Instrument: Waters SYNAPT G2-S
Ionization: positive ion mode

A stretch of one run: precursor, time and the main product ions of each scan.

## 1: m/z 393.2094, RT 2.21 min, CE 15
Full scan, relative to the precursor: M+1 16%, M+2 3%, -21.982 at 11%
120.0799	1
138.1020	1
144.9978	1
148.0047	1
174.0223	6
188.0710	1
192.0334	1
201.8379	1
202.0540	1
203.1674	1
216.0865	3
216.0916	3
216.2625	1
217.0937	1
217.1337	2
218.0121	2
219.0646	5
240.0857	3
247.0549	2
274.0495	1
293.1259	1
300.1066	1
300.1150	2
301.1070	2
303.0670	1
353.0829	1
377.0839	1
393.2088	100

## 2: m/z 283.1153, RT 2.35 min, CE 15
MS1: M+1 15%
105.0137	4
109.0333	4
109.8859	4
127.0420	5
130.0687	4
132.0144	4
140.0527	4
151.0476	4
155.8027	5
163.0856	4
165.0710	6
167.8248	4
170.9105	4
171.8489	5
181.0901	4
181.9615	4
185.0239	4
197.9523	4
199.1009	6
200.0973	4
211.8339	4
220.0915	4
220.0989	10
226.1435	4
233.7659	4
249.0819	6
270.0724	5
283.1156	100

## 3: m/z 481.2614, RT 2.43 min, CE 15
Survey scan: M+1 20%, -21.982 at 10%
481.2618	100

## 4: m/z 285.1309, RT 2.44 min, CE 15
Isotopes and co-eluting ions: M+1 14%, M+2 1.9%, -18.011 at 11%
105.0683	18
108.9623	17
115.0667	19
117.0573	27
133.9853	13
144.0446	21
152.0620	16
156.0399	14
170.2167	14
173.0425	15
174.0247	21
181.0609	14
181.0646	29
186.9698	13
189.9613	29
198.0663	13
204.9827	23
214.1878	14
221.0599	28
241.0983	31
246.0031	16
246.0330	27
248.0230	14
253.0979	14
268.1403	16
270.0728	24
270.1770	21
285.1299	100

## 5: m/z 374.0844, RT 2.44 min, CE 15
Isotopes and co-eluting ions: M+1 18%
126.9710	14
141.0039	14
144.0461	37
152.9879	14
154.0508	26
156.0953	26
162.1113	67
167.0401	27
171.0767	33
173.9988	14
193.0446	13
198.0542	69
212.0944	23
213.1040	16
216.0022	24
225.9933	23
226.1072	16
231.1135	31
234.0188	18
239.0821	15
255.9031	16
263.1274	14
273.1231	16
273.1299	16
299.1014	26
332.1207	17
335.0733	15
374.0840	100

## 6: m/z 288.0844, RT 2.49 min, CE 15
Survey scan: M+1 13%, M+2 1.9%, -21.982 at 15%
104.9462	35
108.0602	40
114.0021	33
123.0149	28
143.0721	26
157.0777	26
157.1028	30
161.1075	28
161.9064	27
170.0724	40
175.9945	33
184.0087	100
188.0376	38
198.0658	40
205.0623	38
216.0922	36
228.0064	26
237.9924	44
242.0760	68
244.1107	27
245.0537	40
250.9348	40
256.8787	28
261.1187	28
266.0724	28
270.8839	29
277.2273	28
288.0862	51

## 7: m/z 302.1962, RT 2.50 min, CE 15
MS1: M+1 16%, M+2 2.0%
103.0404	30
118.0679	20
130.0686	28
144.0801	49
151.0394	22
155.0670	25
155.0849	22
164.0240	27
164.1087	27
172.0750	57
179.0390	36
179.0848	25
180.2150	20
180.9589	22
189.1653	23
195.1883	30
196.1708	30
197.0606	24
197.1696	25
197.1777	26
210.9282	26
213.8842	22
229.0849	23
242.0504	28
243.1246	59
255.0803	20
288.0887	22
302.1954	100

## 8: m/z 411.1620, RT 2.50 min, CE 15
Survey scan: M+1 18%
235.1310	100
236.1334	19
411.1629	7

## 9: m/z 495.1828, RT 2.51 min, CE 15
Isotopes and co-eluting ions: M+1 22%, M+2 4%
191.0388	7
195.0364	7
197.0475	8
199.0062	21
209.0678	6
227.9727	6
230.0151	8
242.0517	7
274.0912	6
281.1485	11
283.0735	7
299.1237	7
299.1325	10
300.1282	18
301.1314	14
318.1416	6
319.1410	7
319.1507	13
321.1273	8
321.1347	11
323.2201	100
331.0802	5
368.1451	7
375.1544	9
387.1349	7
437.2303	6
456.1229	6
463.7460	7

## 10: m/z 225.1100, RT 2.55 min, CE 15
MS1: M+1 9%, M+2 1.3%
100.9066	24
104.0410	22
104.0595	29
108.0425	60
116.9492	36
121.9793	33
124.0076	50
127.9529	30
128.0642	34
129.0676	57
131.0827	51
135.8664	23
137.1158	23
138.0901	21
139.0073	22
141.9972	22
142.9652	28
154.0634	29
154.0722	24
154.1347	33
157.1133	28
159.8024	20
161.1000	43
167.9212	26
180.1672	23
186.0561	33
199.9663	22
225.1118	100

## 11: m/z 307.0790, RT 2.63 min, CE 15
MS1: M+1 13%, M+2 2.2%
114.0982	4
123.0793	3
129.1174	3
130.0487	3
144.0183	5
147.0127	35
147.0809	4
147.9838	100
148.8857	4
149.9812	3
154.1606	4
161.9953	3
163.0072	96
164.0106	15
165.9927	10
179.0810	3
181.0105	4
181.0163	4
188.0813	4
192.0408	3
199.0210	9
199.0264	4
221.2158	4
226.9632	4
226.9707	12
235.0976	4
266.7466	3
296.3230	4

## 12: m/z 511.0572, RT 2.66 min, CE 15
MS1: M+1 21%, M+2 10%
134.9761	9
147.0116	27
147.0302	22
147.9831	72
148.9873	11
151.0784	7
152.9841	15
152.9879	50
163.0078	100
165.0033	9
204.0740	8
225.0209	7
226.9679	51
228.1769	8
232.9460	13
232.9815	9
241.0936	8
243.0310	19
246.0770	8
248.0206	8
259.0307	9
265.0797	8
277.0316	10
300.2314	8
322.9911	33
340.9983	8
403.0079	11
431.1316	8

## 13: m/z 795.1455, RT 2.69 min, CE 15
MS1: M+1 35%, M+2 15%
124.9923	4
147.9826	7
152.9858	42
153.9911	5
163.0071	49
164.0112	4
170.9963	5
226.9686	59
232.9433	14
241.0184	3
244.9797	7
259.0244	6
277.0396	12
322.9898	17
323.9933	4
340.9997	26
384.9903	28
385.9922	5
402.9996	56
404.0046	17
404.9936	3
405.0040	3
420.0237	4
511.0579	100
512.0586	23
513.0488	8
725.0718	3
795.1509	3

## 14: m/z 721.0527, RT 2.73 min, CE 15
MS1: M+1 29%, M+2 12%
225.7960	16
232.9887	100
234.9937	13
248.9558	19
266.9638	14
267.0662	12
276.0047	16
299.9284	12
316.1488	16
347.1627	19
372.9656	26
372.9760	69
373.9758	13
388.9653	17
390.9846	20
436.9595	17
444.2193	17
452.9306	88
470.9440	12
481.0340	14
499.3155	15
515.0308	21
534.2306	14
536.0524	12
545.3065	13
607.3168	14
626.1063	14
640.9427	14

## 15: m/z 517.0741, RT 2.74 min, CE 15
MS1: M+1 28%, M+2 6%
117.0532	6
169.0184	7
174.0937	5
207.0630	10
209.0850	6
210.1032	5
228.0957	5
231.0282	5
232.9875	30
248.9479	42
298.0866	7
309.1290	14
311.1787	5
315.0464	10
318.1649	5
325.1422	5
332.1178	6
342.1298	9
344.1544	6
345.0997	32
357.0046	29
357.0187	8
394.2654	6
431.9394	5
436.9632	100
437.9613	11
437.9722	7
454.9727	12

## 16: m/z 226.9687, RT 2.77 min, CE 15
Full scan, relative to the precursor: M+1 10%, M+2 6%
107.1064	7
121.0729	10
128.0636	14
129.0719	9
132.0059	8
137.9360	5
137.9828	6
147.0293	6
147.9845	100
148.9887	7
155.9988	6
159.1443	6
163.0527	7
165.1651	5
165.9941	11
177.0166	5
180.0387	5
186.7891	9
191.8591	5
194.0296	5
194.0966	6
197.8522	11
198.9093	6
203.2015	7
212.1329	6
214.8601	8
218.0546	6
220.8437	5

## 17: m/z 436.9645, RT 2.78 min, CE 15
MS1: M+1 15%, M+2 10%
105.0685	16
127.0593	16
134.9913	22
136.0063	20
147.9805	23
162.0094	24
163.0022	19
164.1058	17
166.0548	57
171.1518	16
172.0095	65
180.9951	19
184.0624	25
198.0616	16
203.9774	16
210.0419	92
223.1192	20
232.9832	53
243.0854	100
243.0925	63
243.9968	40
263.0989	18
265.1187	49
376.2303	24
378.1520	83
379.1589	29
387.3930	18
394.0938	21

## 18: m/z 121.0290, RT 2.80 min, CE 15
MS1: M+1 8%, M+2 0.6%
121.0281	100

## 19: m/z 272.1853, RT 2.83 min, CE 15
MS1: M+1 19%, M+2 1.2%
118.1404	57
125.0575	40
130.0789	39
137.9658	100
143.0772	37
147.9863	79
152.0043	49
157.0904	51
165.0891	64
176.0137	41
177.0562	73
179.0857	47
183.0244	89
183.9093	39
186.1131	57
187.0451	61
192.0696	61
196.0602	70
199.1231	47
201.0884	39
206.1355	56
211.0751	46
229.0812	40
232.9846	39
237.1730	47
243.1237	39
243.1406	47
269.2962	40

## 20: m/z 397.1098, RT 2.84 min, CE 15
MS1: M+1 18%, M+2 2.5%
110.9756	12
115.0576	11
131.0191	8
146.0937	9
151.0461	8
151.0569	8
154.0017	12
157.0583	18
186.0201	11
188.0457	11
205.0679	11
207.9804	10
212.0482	14
213.0567	10
221.0777	30
223.0930	100
224.0951	12
230.0890	8
240.0906	10
251.1356	11
257.0683	8
263.0954	11
275.0198	11
310.9128	8
319.1155	20
340.1080	11
381.1113	11
383.1805	8

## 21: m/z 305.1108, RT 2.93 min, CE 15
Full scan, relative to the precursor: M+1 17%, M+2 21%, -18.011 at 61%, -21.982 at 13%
113.0423	23
120.0816	33
129.0639	24
132.0788	29
137.9756	44
140.9868	24
147.9840	100
148.0405	28
159.0113	34
161.0981	38
162.0440	30
162.9879	32
163.0086	72
165.9671	23
173.0738	24
180.0694	23
180.0998	65
181.0483	32
181.0543	98
181.0597	26
189.0204	24
208.1053	42
226.9657	26
227.8837	58
245.0615	24
261.0681	42
274.0764	28
287.9159	25

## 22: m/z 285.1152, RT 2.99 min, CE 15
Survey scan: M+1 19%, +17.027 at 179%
103.0544	81
105.0714	40
116.0594	51
119.0860	100
122.0734	44
124.0042	44
124.9911	51
125.9704	41
128.0631	60
138.9650	40
143.0189	53
144.0827	71
145.1026	64
147.0821	71
161.0465	97
161.9759	43
162.0022	46
169.0584	56
175.0062	41
178.0621	71
181.0516	79
182.8671	43
187.1208	77
210.8751	46
215.0173	43
241.1445	44
267.1451	41
270.0752	50

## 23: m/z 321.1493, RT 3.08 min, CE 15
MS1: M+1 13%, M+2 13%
100.9481	30
105.0684	27
121.0996	76
133.0309	34
136.0762	67
142.0764	29
151.0060	42
165.0247	28
167.0736	39
169.0185	43
175.0022	47
175.0699	28
177.0034	36
180.1010	71
181.0158	39
182.1085	30
183.9323	40
185.0935	34
201.0577	38
208.8924	34
216.1340	34
217.0313	33
221.0837	100
239.0753	31
263.0708	28
265.0666	36
265.0787	56
292.1112	39

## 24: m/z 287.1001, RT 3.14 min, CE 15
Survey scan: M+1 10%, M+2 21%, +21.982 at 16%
111.8711	57
113.9526	62
114.9699	49
119.0669	51
124.0858	56
124.9918	64
134.9960	97
135.0414	46
137.0591	51
142.0779	72
147.9811	51
150.9496	74
151.0493	60
159.0325	64
177.0759	64
191.0889	46
191.9300	61
192.0688	49
194.1089	46
203.0927	48
209.8702	61
209.8753	79
213.1626	48
223.0850	54
230.9929	68
238.0269	64
244.1199	52
252.9538	100

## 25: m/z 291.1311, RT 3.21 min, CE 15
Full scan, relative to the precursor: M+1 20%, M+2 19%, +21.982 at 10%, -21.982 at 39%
103.0538	48
105.0706	38
110.9565	53
110.9724	39
147.0456	53
147.0653	42
161.0039	59
161.0565	41
163.0217	53
176.9641	55
183.0623	39
183.8764	41
185.9978	39
189.0242	100
189.0893	39
192.0789	58
201.1259	48
205.0159	58
218.0564	42
221.0815	65
224.0582	42
231.1086	65
247.0895	80
249.0817	97
249.1068	45
249.1379	52
262.0226	42
272.9995	42

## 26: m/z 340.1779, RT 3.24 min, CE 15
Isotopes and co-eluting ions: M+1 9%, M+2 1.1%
100.0957	59
118.0653	49
136.0746	71
161.0788	47
164.0722	64
169.0965	52
172.0784	44
183.0787	56
186.9815	44
191.8682	53
208.0388	56
219.1688	64
238.1110	60
252.0613	48
254.3037	60
255.1194	55
261.0168	45
272.8588	55
284.1301	100
285.0501	67
285.7672	47
301.1072	57
302.2116	48
322.8682	49
323.0987	45
326.1454	49
335.7534	73
340.1729	57

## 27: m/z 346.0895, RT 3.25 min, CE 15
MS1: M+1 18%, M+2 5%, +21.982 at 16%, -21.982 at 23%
103.8741	42
107.0868	72
114.0160	41
119.0860	39
120.0818	72
125.0226	46
134.0975	43
137.0945	37
139.0771	56
141.0170	42
147.0595	41
150.0942	57
154.0073	35
166.9310	38
170.0648	54
173.0487	38
176.0267	37
187.0881	58
220.0215	100
234.0760	49
241.0777	66
242.0522	73
242.2056	50
270.8373	41
273.1946	38
288.0480	41
304.1318	37
329.1505	76

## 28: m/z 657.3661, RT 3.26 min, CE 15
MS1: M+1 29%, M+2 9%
152.9864	2
176.0710	6
249.9457	2
301.1374	3
303.0961	2
304.0724	2
308.2867	2
319.1281	2
341.0411	2
342.0662	2
350.0325	2
372.0352	3
391.1182	2
399.0953	2
410.9782	2
415.0020	2
453.7169	2
483.1485	2
485.1318	3
492.7185	2
494.0587	2
501.9105	3
521.2172	2
534.4872	2
556.4083	4
573.0435	2
635.0084	2
657.3658	100

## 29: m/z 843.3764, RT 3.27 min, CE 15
159.0904	18
221.0015	17
290.0508	13
300.1318	15
307.1071	13
332.0693	13
372.1454	13
499.1636	14
555.9973	13
660.2148	14
701.0955	22
730.9666	15
734.0784	15
736.4590	18
767.1339	15
788.9797	15
790.6179	22
804.6036	30
806.8297	14
811.1012	15
831.8676	33
832.8689	14
836.6196	20
836.8565	22
837.2614	28
839.3687	24
843.3651	46
843.3760	100

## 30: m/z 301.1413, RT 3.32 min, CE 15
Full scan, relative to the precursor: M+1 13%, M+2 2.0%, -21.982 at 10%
133.0635	11
138.0943	7
155.0175	15
160.0237	8
161.0617	8
171.0420	8
173.1012	9
175.1267	7
180.1023	40
188.0377	12
195.9082	8
203.9899	7
205.0310	10
209.0823	9
209.1070	10
213.0701	7
218.9158	13
219.0646	11
219.9831	9
223.0451	11
225.0666	12
227.0846	10
239.0686	7
240.0377	7
267.0453	11
272.0971	8
276.0475	8
301.1416	100

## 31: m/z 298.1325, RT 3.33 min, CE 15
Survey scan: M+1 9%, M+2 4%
119.0189	34
120.9537	28
124.9717	27
133.9921	42
135.0790	44
145.0303	42
148.0456	26
152.0542	28
156.9996	26
159.0115	34
165.0243	71
165.0916	100
179.9835	26
183.9996	30
197.0723	29
207.1023	55
213.1020	37
217.0337	39
220.0193	34
225.0708	34
229.1282	29
230.1178	27
237.1054	44
240.0881	37
242.7915	35
247.0072	29
269.0617	30
288.0766	27

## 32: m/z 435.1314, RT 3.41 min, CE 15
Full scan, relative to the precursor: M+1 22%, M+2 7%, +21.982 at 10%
119.0174	6
131.0151	2
145.0331	6
147.0147	2
147.0492	7
162.9859	2
165.0921	3
175.0437	34
176.0491	6
177.0224	2
189.0426	3
191.0387	2
193.0534	100
194.0580	7
194.0962	2
197.0435	2
235.0078	5
237.0429	24
238.0462	5
255.0540	3
274.1230	2
312.9058	2
316.0960	4
322.2200	2
331.0831	2
364.7867	2

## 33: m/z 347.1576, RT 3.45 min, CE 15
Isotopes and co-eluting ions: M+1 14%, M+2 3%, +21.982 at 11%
127.0569	25
145.0315	25
146.0931	26
147.9832	24
148.0974	30
161.1272	24
165.0943	27
180.1038	27
184.0126	23
184.0536	22
186.9963	91
198.0900	22
204.0580	33
204.8342	29
205.0055	23
209.8756	60
219.0342	22
221.0551	28
223.0560	24
229.1455	55
250.9313	23
253.0759	28
268.1091	34
278.1165	27
289.0444	22
311.9041	35
328.8054	23
347.1594	100

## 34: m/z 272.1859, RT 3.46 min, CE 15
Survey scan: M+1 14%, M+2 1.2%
103.0537	50
105.0691	48
121.9820	42
127.0066	100
128.0393	39
132.9051	73
134.0181	58
134.0611	70
143.0361	36
145.0885	57
151.0033	43
155.0880	55
155.9771	43
171.0304	36
172.0827	57
173.0442	52
173.0739	60
173.9986	36
177.0010	43
185.0607	49
188.0847	42
192.0408	42
193.0571	69
205.0166	57
212.8706	37
213.1114	55
216.1210	55
230.0581	49

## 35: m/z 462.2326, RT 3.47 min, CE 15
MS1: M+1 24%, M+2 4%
105.0710	10
153.0161	10
175.0412	9
177.0592	9
186.0932	24
190.9963	11
193.0552	9
194.0844	9
196.0392	10
198.0205	14
203.0090	13
205.0336	11
219.0676	12
221.9868	12
230.9394	11
232.1212	11
266.0068	10
268.0866	17
269.0941	13
273.0717	11
321.7072	10
338.0412	11
356.0543	10
362.0218	10
421.7396	14
444.2278	9
445.2253	10
462.2322	100

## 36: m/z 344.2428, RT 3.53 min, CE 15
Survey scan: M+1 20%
115.0561	14
123.1203	25
131.0045	13
143.0860	21
153.0674	13
162.0591	14
167.1172	28
170.0594	100
173.0141	13
186.9944	31
187.0462	16
196.8253	14
202.0152	16
204.0603	14
204.0664	31
210.0261	16
211.1505	19
221.0818	28
223.1053	17
224.0711	14
228.0358	21
241.1597	15
242.0854	23
243.1138	21
245.8907	13
252.9535	13
267.1612	14
268.0732	25

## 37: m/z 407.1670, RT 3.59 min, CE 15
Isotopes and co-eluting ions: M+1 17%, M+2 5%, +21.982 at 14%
109.1028	42
119.9490	42
120.0807	68
138.1302	48
153.0049	55
165.0536	51
166.0068	75
180.1054	42
191.1091	66
204.9317	49
207.1017	61
213.8258	52
225.0996	46
230.0516	42
232.1393	48
235.1691	67
249.0796	61
262.2604	42
264.7963	75
273.7982	44
301.0159	55
301.7674	52
309.9919	44
354.0241	61
361.7024	100
368.9870	42
394.7660	77
397.7155	56

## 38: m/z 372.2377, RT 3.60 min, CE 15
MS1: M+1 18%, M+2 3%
105.0714	41
123.1169	42
129.0953	47
130.0628	39
131.0869	39
132.0830	58
133.0984	56
134.9874	74
148.0290	79
152.9979	36
158.0612	53
161.9751	64
164.0741	36
193.0516	52
196.0567	61
199.8354	42
221.9691	80
226.9548	86
248.8308	53
249.8109	44
264.1382	59
267.1475	41
291.1259	38
293.9912	42
299.1041	56
335.7893	61
347.0761	100
351.0492	42

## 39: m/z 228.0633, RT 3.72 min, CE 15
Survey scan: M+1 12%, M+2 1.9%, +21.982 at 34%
115.0575	34
116.0224	46
129.0701	43
130.8942	44
131.0442	44
132.9066	84
132.9727	36
133.0997	58
138.9631	40
142.0778	52
144.0798	54
147.9824	100
149.9077	46
150.9144	56
151.0380	46
158.0712	42
159.0795	56
159.0905	91
159.9933	36
166.9140	34
168.0369	38
168.9181	50
169.0203	54
186.0239	84
187.1215	76
189.1052	46
216.0442	38
217.9886	38

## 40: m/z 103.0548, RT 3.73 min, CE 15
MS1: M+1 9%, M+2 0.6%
102.1056	100
103.0538	71
103.0580	36

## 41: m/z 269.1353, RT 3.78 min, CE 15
119.0506	59
128.0614	35
129.0717	29
132.9050	70
136.0133	30
147.0441	55
150.9149	46
153.0180	100
154.0794	45
155.0885	29
162.0665	52
165.0527	30
166.9315	91
166.9360	66
167.0698	68
177.0650	35
179.0867	34
181.0661	53
183.1188	42
187.0042	31
193.0506	29
207.1021	42
223.8290	32
229.0192	43
236.0570	31
240.9108	56
242.9226	32
246.2454	41

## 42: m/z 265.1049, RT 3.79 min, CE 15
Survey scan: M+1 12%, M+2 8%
101.0167	42
117.0716	35
129.0688	73
131.0167	31
144.0514	32
146.0695	35
147.0110	35
147.0462	48
147.0798	41
155.0627	38
156.8904	67
160.0129	100
167.8726	65
171.1162	41
175.0744	34
177.8869	48
180.9217	50
180.9971	79
190.9158	40
196.1238	46
196.9047	39
200.1173	34
206.1156	56
213.1657	41
220.8813	32
222.9242	39
251.1737	31
265.1054	84

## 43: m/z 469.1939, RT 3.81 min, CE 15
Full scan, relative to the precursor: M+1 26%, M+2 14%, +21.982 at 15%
100.0775	21
121.1003	19
123.0565	36
137.0597	26
158.9052	26
162.0125	38
177.0069	22
177.9998	21
179.0581	32
181.0079	19
188.9462	19
209.0489	23
221.0797	25
233.0848	30
246.1387	21
249.0791	34
252.2331	20
290.1154	20
293.1686	36
293.7197	19
295.0545	34
295.1878	100
297.1678	53
325.1143	41
327.1684	63
335.0308	25
395.8311	22
450.1324	21

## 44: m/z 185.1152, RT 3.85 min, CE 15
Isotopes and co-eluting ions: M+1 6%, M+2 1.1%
100.9285	37
102.9561	57
105.0692	31
105.0850	43
109.0857	29
112.9589	38
115.0543	45
117.9815	33
118.9262	43
119.0860	44
125.1473	100
127.8679	53
128.0615	37
129.0131	51
131.0193	38
134.0404	33
136.0975	84
145.1473	31
148.0789	39
152.8929	29
153.0713	29
157.0680	90
159.9656	47
162.1460	47

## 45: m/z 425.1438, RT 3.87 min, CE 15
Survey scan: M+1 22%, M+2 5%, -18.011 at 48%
128.9512	33
133.9014	100
135.0791	30
153.0569	66
165.0551	97
177.1293	36
193.0567	72
203.0554	29
203.1085	54
207.1018	41
220.0977	30
231.0994	38
249.1482	29
251.1558	30
273.1081	40
282.1268	36
298.2617	29
314.8914	34
318.1677	30
320.0998	55
323.0687	34
327.9938	56
342.4018	31
368.1927	30
373.1454	31
387.0495	35
411.1620	35
425.1385	64

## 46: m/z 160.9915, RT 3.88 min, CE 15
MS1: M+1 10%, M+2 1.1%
105.0700	54
106.0662	63
107.0501	82
119.0502	100
145.0528	86
148.0631	54

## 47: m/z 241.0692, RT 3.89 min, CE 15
109.9341	4
114.0636	5
115.0544	5
117.0011	27
118.0656	6
122.0980	6
123.9598	6
128.0605	4
129.0718	4
130.0414	4
131.9515	4
141.0687	6
145.0740	7
145.0787	6
155.0838	6
156.0578	5
158.1053	5
160.9923	100
161.1766	5
170.0859	6
172.0876	7
178.9992	8
179.0434	5
187.1357	5
197.0150	5
216.1887	8
227.1472	6
234.0165	7

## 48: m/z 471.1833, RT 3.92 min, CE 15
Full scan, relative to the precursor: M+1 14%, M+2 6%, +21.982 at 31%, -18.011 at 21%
115.0567	9
135.0626	9
151.0758	14
154.0692	25
180.1010	14
229.7502	10
259.1156	15
263.8247	11
275.1274	11
277.1264	15
277.1418	100
278.1413	15
286.1404	9
295.1529	68
297.1667	27
299.7188	10
307.8189	13
325.8005	17
331.2590	11
337.0263	13
338.0225	10
371.1616	14
378.2311	18
393.7644	9
415.1501	11
429.0198	14
434.6513	26
457.5543	11

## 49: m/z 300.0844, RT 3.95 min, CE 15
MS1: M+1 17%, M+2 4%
105.0723	69
118.9286	56
130.0649	56
134.9609	58
136.0550	82
137.9994	62
159.0448	84
164.0465	100
172.1117	62
172.8619	60
173.0974	65
175.0642	93
177.0591	80
180.1583	56
182.2181	60
185.8674	56
187.1120	64
188.0168	96
199.1224	67
200.8810	62
211.0841	91
227.1221	73
230.8805	96
241.9596	62
260.0171	76
262.9921	73
274.8257	56
276.9010	56

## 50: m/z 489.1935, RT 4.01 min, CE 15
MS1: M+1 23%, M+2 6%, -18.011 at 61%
143.1171	34
165.0229	76
180.0263	30
181.0573	37
197.0824	30
209.1790	32
239.9929	37
246.8836	32
249.1206	32
254.1336	30
305.0665	34
306.0276	34
312.1323	38
313.1494	50
314.1703	31
317.0691	46
317.1133	100
319.0495	38
354.9405	39
357.0275	33
367.1047	32
369.1201	37
397.2372	30
411.0898	32
429.1146	36
444.1680	38
447.1609	39
450.1469	32

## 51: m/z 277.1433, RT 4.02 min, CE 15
103.0556	21
105.0340	28
105.9942	22
107.0499	17
119.9668	18
120.0806	31
130.0790	20
133.0333	25
133.9121	88
149.9055	22
151.9225	69
151.9283	18
167.9178	42
177.0749	17
177.0896	25
181.0666	21
185.1292	23
186.0884	19
189.0878	25
193.9678	35
196.8523	18
200.1555	35
201.0478	100
206.0530	17
211.9045	19
236.0504	18
241.0028	22
257.0200	24
